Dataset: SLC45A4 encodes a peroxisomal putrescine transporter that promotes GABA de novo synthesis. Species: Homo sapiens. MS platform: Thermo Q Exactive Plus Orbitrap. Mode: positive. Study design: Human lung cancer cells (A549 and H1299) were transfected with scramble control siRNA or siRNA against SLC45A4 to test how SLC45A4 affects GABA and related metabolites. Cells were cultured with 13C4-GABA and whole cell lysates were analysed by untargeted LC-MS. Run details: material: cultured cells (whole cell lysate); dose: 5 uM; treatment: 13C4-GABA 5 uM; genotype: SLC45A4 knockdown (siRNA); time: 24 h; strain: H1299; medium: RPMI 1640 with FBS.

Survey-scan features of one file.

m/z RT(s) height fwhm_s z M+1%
245.042 423 4.5e4 14 - -
391.087 423 4.4e4 12 - -
156.149 423 3.6e4 42 - -
571.931 423 1.2e5 7 - -
183.061 423 1.1e5 17 - -
182.026 423 9.8e4 17 - -
159.970 423 4.5e4 15 - -
157.133 423 4.5e4 59 - -
208.075 423 3.5e4 17 - -
185.021 424 2.8e5 18 - -
154.005 424 8.3e4 19 - -
455.019 424 5.5e4 13 - -
439.041 424 4.3e4 16 - -
166.107 424 3.5e4 50 - -
148.097 424 3.1e4 44 - -
201.026 424 2.1e5 17 - -
199.039 424 1.5e5 15 - -
185.046 424 9.2e4 18 - -
420.970 424 7.1e4 21 - -
332.039 424 4.0e4 8 - -
357.038 424 8.6e4 13 - -
112.979 424 3.9e4 14 - -
316.062 424 3.3e4 2 - -
116.986 424 3.2e4 9 - -
97.992 425 4.5e4 18 - -
117.087 425 3.2e4 20 - -
146.092 425 1.0e5 11 - -
92.071 425 9.4e4 45 - -
214.987 425 6.2e4 14 - -
199.170 426 3.7e4 52 - -
141.066 426 3.9e4 31 - -
354.944 426 3.4e4 16 - -
128.071 427 3.6e4 41 - -
273.253 428 5.2e4 35 - -
96.045 429 5.4e4 710 - -
431.384 429 1.4e5 37 - -
389.214 429 5.4e4 71 - -
329.243 429 3.9e4 30 - -
416.373 430 7.3e4 54 - -
125.071 430 6.8e4 605 - -
130.069 430 3.8e4 9 - -
144.102 431 3.9e4 22 - -
284.185 432 1.7e5 86 1 17
118.065 432 3.9e4 115 - -
111.056 432 3.1e4 47 - -
136.091 432 2.2e5 8 - -
102.055 433 1.1e5 25 - -
74.061 433 9.7e4 46 - -
189.970 433 3.4e4 37 - -
156.102 433 5.7e4 48 - -
168.102 433 4.8e4 527 - -
135.085 433 4.8e4 8 - -
167.106 433 3.9e4 50 - -
322.018 433 3.2e4 13 - -
200.201 434 1.0e5 111 - -
85.042 434 3.1e4 21 - -
187.107 434 4.9e4 16 - -
213.147 434 8.0e4 8 - -
240.015 434 3.8e4 13 - -
224.881 435 3.1e4 12 - -
164.029 435 1.1e5 19 - -
262.165 435 4.1e4 46 - -
432.387 435 4.0e4 26 - -
188.092 435 3.4e4 46 - -
226.180 436 1.2e5 101 - -
265.955 436 4.0e4 12 - -
147.080 436 4.3e4 46 - -
232.169 437 4.1e4 82 - -
246.032 437 4.1e4 14 - -
320.896 437 3.6e4 14 - -
322.185 437 1.5e5 91 1 17
315.122 437 8.4e4 121 - -
229.199 437 3.2e4 39 - -
436.342 437 1.2e5 33 - -
169.133 438 3.2e4 403 - -
269.039 439 7.1e4 7 - -
291.021 439 4.4e4 7 - -
388.211 439 2.1e5 79 - -
247.057 439 1.8e5 7 - -
407.283 439 1.6e5 86 1 18
437.345 439 3.5e4 26 - -
228.195 440 2.2e5 349 - -
198.185 440 4.2e4 103 - -
343.153 440 2.0e5 511 - -
338.341 441 4.4e4 60 - -
372.065 441 3.2e4 21 - -
265.018 442 8.6e4 23 - -
164.078 442 5.6e4 131 - -
194.102 442 4.1e4 12 - -
140.107 442 3.3e4 55 - -
315.044 442 3.2e4 12 - -
162.907 443 2.0e5 37 - -
195.624 443 6.4e4 8 - -
362.999 443 5.0e4 21 - -
203.091 443 3.7e4 83 - -
120.003 443 3.8e4 16 - -
478.323 443 3.4e4 11 - -
205.010 444 7.7e4 15 - -
320.988 444 3.4e4 21 - -
76.040 444 2.8e5 12 - -
196.619 444 1.4e5 9 - -
78.040 444 3.2e4 11 - -
338.910 444 3.1e4 22 - -
149.060 444 1.8e5 98 - -
240.020 444 1.5e5 17 - -
239.665 444 1.1e5 9 2 25
168.154 444 8.7e4 7 - -
174.087 444 6.7e4 8 - -
277.992 444 3.3e4 22 - -
175.119 445 5.7e4 12 - -
225.109 445 4.1e4 17 - -
262.924 445 3.7e4 15 - -
278.131 445 3.5e4 44 - -
299.010 445 6.5e4 12 - -
123.007 446 2.1e5 15 - -
280.996 446 1.9e5 21 - -
219.174 446 7.1e4 47 - -
297.934 446 3.4e4 17 - -
183.015 446 1.6e5 18 - -
399.177 446 5.3e4 16 - -
283.033 446 5.3e4 13 - -
224.042 446 7.1e4 20 - -
205.068 446 4.3e4 12 - -
198.993 447 7.0e4 18 - -
142.948 448 3.4e4 32 - -
251.031 449 3.3e4 10 - -
374.996 450 3.3e4 17 - -
173.092 450 4.9e4 10 - -
217.129 451 3.1e4 7 - -
356.982 456 5.1e4 16 - -
224.979 457 4.1e4 17 - -
184.003 457 4.2e4 26 - -
341.005 457 4.1e4 15 - -
265.955 458 3.2e4 11 - -
247.004 458 1.2e5 12 - -
278.955 458 3.8e4 13 - -
338.967 459 5.9e4 9 - -
279.919 459 5.7e4 16 - -
282.932 459 3.6e4 24 - -
136.078 460 2.0e5 2 - -
280.068 463 6.3e4 6 - -
259.154 463 4.5e4 94 - -
85.042 463 3.1e4 10 - -
273.045 463 5.6e4 20 - -
194.117 464 9.7e4 259 - -
356.054 464 8.5e4 7 - -
274.051 464 2.4e5 24 - -
267.026 464 9.5e4 8 - -
251.048 464 6.5e4 14 - -
224.128 464 4.7e4 67 - -
349.029 464 4.5e4 6 - -
208.154 464 3.5e4 109 - -
422.289 464 3.3e4 18 - -
89.076 464 1.5e5 3 - -
258.074 464 1.0e5 23 - -
449.127 464 3.9e4 5 - -
340.077 464 3.8e4 4 - -
316.227 464 3.7e4 43 - -
158.117 464 3.5e4 39 - -
229.067 465 7.6e4 18 - -
226.049 465 9.9e4 19 - -
245.044 465 6.5e4 16 - -
199.069 465 6.0e4 19 - -
445.383 465 3.7e4 111 - -
391.233 465 3.5e4 9 - -
252.180 465 3.3e4 104 - -
406.131 465 4.8e4 10 - -
479.326 465 3.7e4 2 - -
196.619 465 3.4e4 9 - -
184.133 465 3.1e4 40 - -
360.099 466 9.9e4 15 - -
110.060 466 3.9e4 340 - -
132.054 466 3.6e4 6 - -
149.080 466 1.1e5 14 - -
274.101 466 8.1e4 18 - -
534.168 466 4.5e4 10 - -
151.048 466 1.7e5 11 - -
332.149 466 1.7e5 510 - -
294.154 466 1.7e5 343 - -
171.076 466 1.1e5 11 - -
310.222 466 5.9e4 115 - -
399.250 466 5.2e4 97 - -
368.264 466 3.4e4 39 - -
134.066 467 2.4e5 4 - -
197.059 467 1.6e5 18 - -
344.122 467 6.0e4 14 - -
344.157 467 5.8e4 96 - -
232.069 467 5.5e4 19 - -
325.143 467 3.4e4 51 - -
344.135 467 2.0e5 12 - -
478.323 467 1.3e5 19 - -
214.039 467 1.2e5 16 - -
105.068 467 4.7e4 11 - -
506.168 467 3.3e4 7 - -
373.141 467 1.4e5 14 - -
152.032 467 1.4e5 12 - -
513.195 467 1.2e5 10 - -
366.117 467 1.1e5 14 - -
388.341 467 5.3e4 83 - -
336.310 467 5.3e4 64 - -
178.122 467 5.2e4 129 - -
143.081 467 4.6e4 293 - -
526.222 467 4.3e4 4 - -
328.159 467 4.1e4 12 - -
350.141 467 3.8e4 11 - -
337.110 467 3.7e4 8 - -
235.086 467 3.4e4 12 - -
215.157 467 3.2e4 44 - -
194.056 468 2.1e5 13 - -
152.098 468 1.6e5 13 - -
338.117 468 1.5e5 14 - -
155.100 468 1.1e5 3 - -
464.307 468 6.0e4 16 - -
156.108 468 6.0e4 13 - -
538.185 468 5.6e4 8 2 68
527.191 468 5.1e4 9 2 96
528.150 468 3.6e4 8 - -
170.055 468 3.6e4 13 - -
222.112 468 3.5e4 54 - -
86.061 468 2.8e5 12 - -
252.069 468 2.0e5 21 - -
168.154 468 1.3e5 14 - -
205.129 468 1.2e5 13 - -
105.074 468 8.9e4 9 - -
307.196 468 7.0e4 7 - -
381.253 468 6.0e4 99 - -
174.103 468 5.4e4 16 - -
321.146 468 5.2e4 9 - -
530.701 468 5.0e4 7 - -
251.063 468 4.6e4 17 - -
499.240 468 4.0e4 7 - -
479.326 468 3.9e4 8 - -
450.291 468 3.6e4 3 - -
85.042 468 3.3e4 21 - -
540.188 468 3.3e4 3 - -
167.021 468 3.3e4 7 - -
322.152 468 2.8e5 8 - -
236.092 468 1.7e5 20 - -
491.212 468 1.5e5 9 - -
520.220 468 1.3e5 11 - -
535.176 468 1.0e5 11 1 49
497.231 468 8.1e4 8 - -
322.140 468 6.4e4 13 - -
85.048 468 6.2e4 13 - -
710.251 468 5.2e4 10 - -
207.014 468 4.1e4 12 - -
186.035 468 4.1e4 11 - -
157.049 468 4.0e4 100 - -
362.225 469 1.2e5 95 - -
365.104 469 4.8e4 22 - -
512.187 469 4.8e4 10 - -
174.080 469 4.4e4 10 - -
530.200 469 3.8e4 5 - -
346.146 469 3.8e4 12 - -
210.133 469 3.1e4 3 - -
107.081 469 2.2e5 10 - -
148.073 469 1.4e5 13 - -
174.071 469 1.2e5 13 - -
238.201 469 1.1e5 146 - -
329.165 469 1.1e5 13 - -
86.057 469 8.2e4 12 - -
330.181 469 6.7e4 8 - -
191.060 469 5.8e4 12 - -
372.135 469 4.9e4 14 - -
504.241 469 4.4e4 9 - -
541.697 469 3.8e4 10 - -
454.159 469 3.2e4 3 - -
138.082 469 1.1e5 11 - -
482.259 469 7.3e4 8 - -
490.205 469 4.9e4 9 - -
134.075 469 3.3e4 10 - -
265.149 469 3.3e4 5 - -
498.237 470 1.8e5 9 - -
328.171 470 1.7e5 9 - -
157.067 470 1.1e5 10 - -
519.214 470 9.8e4 8 - -
475.234 470 4.7e4 9 - -
73.048 470 4.5e4 9 - -
451.085 470 4.3e4 8 - -
333.152 470 4.1e4 81 - -
323.156 470 3.3e4 8 - -
306.190 470 3.1e4 5 - -
533.710 470 3.1e4 5 - -
182.009 470 3.1e4 102 - -
177.105 470 2.8e5 13 - -
155.100 470 1.0e5 2 - -
174.047 470 9.2e4 11 - -
235.154 470 4.7e4 126 - -
193.049 470 4.5e4 11 - -
484.186 470 4.2e4 9 - -
352.163 470 4.1e4 7 - -
449.127 470 3.4e4 10 - -
300.170 470 3.4e4 4 - -
343.129 470 3.1e4 6 - -
277.128 470 2.1e5 338 - -
193.061 470 1.7e5 13 - -
367.125 470 1.6e5 15 - -
196.154 470 1.4e5 147 - -
542.201 470 1.1e5 10 - -
87.054 470 8.9e4 12 - -
240.180 470 8.4e4 145 - -
371.315 470 7.9e4 111 - -
541.194 470 7.8e4 10 - -
211.148 470 7.6e4 17 - -
187.030 470 6.7e4 10 - -
195.624 470 5.9e4 13 - -
373.175 470 4.0e4 104 - -
344.227 470 3.3e4 41 - -
532.162 470 3.3e4 3 - -
130.159 471 1.7e5 371 - -
444.379 471 1.4e5 110 - -
157.054 471 7.4e4 11 - -
154.161 471 6.5e4 11 - -
324.274 471 4.2e4 92 - -
137.076 471 3.5e4 11 - -
306.263 471 3.2e4 82 - -
350.153 471 8.4e4 12 - -
420.278 471 8.1e4 101 - -
402.210 471 3.3e4 80 - -
548.217 471 4.6e4 11 - -
301.212 471 4.1e4 99 - -
232.079 471 3.4e4 15 - -
107.077 472 3.8e4 8 - -
351.147 472 1.0e5 14 - -
124.076 472 5.6e4 131 - -
178.108 472 3.2e4 7 - -
107.090 472 1.4e5 12 - -
217.098 472 5.0e4 13 - -
286.248 473 4.3e4 108 - -
115.076 473 3.8e4 48 - -
238.165 473 3.1e4 6 - -
132.089 473 4.2e4 52 - -
288.289 474 9.5e4 344 - -
152.107 474 9.3e4 503 - -
154.163 474 5.0e4 8 - -
344.227 474 3.7e4 14 - -
296.206 474 3.4e4 36 - -
310.201 474 3.3e4 38 - -
196.619 474 3.3e4 3 - -
81.045 475 7.8e4 352 - -
208.169 475 3.8e4 100 - -
340.077 475 3.1e4 14 - -
241.154 475 5.8e4 12 - -
166.086 475 5.2e4 693 - -
155.154 476 4.0e4 107 - -
199.169 476 3.7e4 59 - -
385.128 477 3.4e4 10 - -
352.305 478 3.6e4 289 - -
190.992 478 6.0e4 12 - -
257.099 478 3.7e4 31 - -
92.047 478 3.7e4 20 - -
134.066 479 1.2e5 4 - -
323.080 479 4.0e4 13 - -
239.665 479 3.8e4 10 - -
301.098 479 3.1e4 13 - -
293.195 480 3.9e4 133 - -
197.113 480 7.6e4 7 - -
106.050 481 2.2e5 19 - -
208.990 481 3.6e4 91 - -
346.084 483 6.4e4 15 - -
330.118 483 3.8e4 12 - -
324.102 483 7.5e4 15 - -
154.021 485 4.1e4 21 - -
87.056 486 2.1e5 9 - -
107.967 486 5.2e4 26 - -
171.016 486 5.0e4 13 - -
230.007 486 4.6e4 22 - -
132.102 487 1.3e5 20 - -
116.034 488 6.8e4 25 - -
208.025 488 5.1e4 39 - -
192.998 488 3.2e4 15 - -
391.233 488 3.5e4 15 - -
87.056 489 2.3e5 20 - -
325.043 489 4.2e4 16 - -
303.061 489 5.1e4 17 - -
162.907 493 6.8e4 36 - -
337.104 493 3.1e4 46 - -
237.033 494 7.2e4 23 - -
215.051 494 8.7e4 28 - -
335.013 494 6.3e4 26 - -
128.954 494 1.3e5 45 - -
160.133 494 6.2e4 10 - -
184.003 494 4.4e4 43 - -
253.060 495 4.8e4 24 - -
335.181 495 4.5e4 106 - -
253.010 496 1.7e5 27 - -
212.034 496 1.3e5 24 - -
231.028 496 1.2e5 29 - -
410.999 497 3.5e4 26 - -
296.065 499 8.5e4 5 - -
362.082 499 3.5e4 6 - -
401.206 500 9.7e4 108 - -
362.094 500 4.6e4 7 - -
438.081 500 3.5e4 7 - -
356.078 500 1.8e5 7 - -
378.059 500 4.1e4 7 - -
340.100 501 6.1e4 7 - -
180.109 501 3.9e4 45 - -
176.103 502 3.4e4 12 - -
117.114 504 3.2e4 37 - -
